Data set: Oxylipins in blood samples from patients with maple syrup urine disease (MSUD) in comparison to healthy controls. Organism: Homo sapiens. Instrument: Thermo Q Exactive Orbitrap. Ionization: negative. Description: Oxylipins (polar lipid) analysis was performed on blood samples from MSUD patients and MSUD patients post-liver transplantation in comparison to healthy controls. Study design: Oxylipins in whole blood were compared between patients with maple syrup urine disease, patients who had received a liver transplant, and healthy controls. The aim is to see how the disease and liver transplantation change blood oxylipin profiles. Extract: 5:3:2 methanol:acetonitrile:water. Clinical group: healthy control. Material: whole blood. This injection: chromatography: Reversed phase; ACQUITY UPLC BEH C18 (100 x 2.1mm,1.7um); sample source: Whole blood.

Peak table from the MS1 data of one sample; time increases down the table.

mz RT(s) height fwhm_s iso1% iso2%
730.503 351 8.8e4 5 43 -
732.519 351 8.7e4 4 47 12
758.534 351 5.7e4 5 45 -
391.307 353 3.4e5 3 24 3
557.458 353 1.8e5 3 38 -
594.342 353 7.6e4 3 33 7
567.536 353 6.5e4 3 42 -
309.280 353 5.6e4 3 19 -
329.270 353 5.5e4 3 16 -
719.535 354 1.7e5 3 44 12
745.551 354 1.5e5 3 47 -
409.311 354 1.3e5 3 31 5
559.474 354 9.7e4 3 37 -
747.566 357 8.9e4 3 40 10
722.514 358 5.4e4 3 48 17
750.545 360 1.0e5 3 48 16
716.524 360 7.8e4 3 40 11
685.445 364 6.5e4 3 38 -
687.461 367 5.9e4 8 39 -
116.927 367 6.3e4 9 - -
116.927 372 5.8e4 4 - -
695.466 375 1.6e5 3 44 -
697.482 376 1.6e5 3 43 -
723.498 378 1.5e5 3 47 14
116.927 378 7.4e4 7 - -
673.482 379 3.9e5 3 40 10
699.498 379 1.8e5 3 42 -
116.927 382 6.1e4 2 - -
701.513 383 5.9e4 3 40 12
116.927 385 7.5e4 3 - -
786.530 386 2.3e5 5 48 -
788.545 390 4.0e5 4 44 13
116.927 392 9.3e4 8 - -
116.927 403 9.8e4 3 - -
116.927 411 1.1e5 5 - -
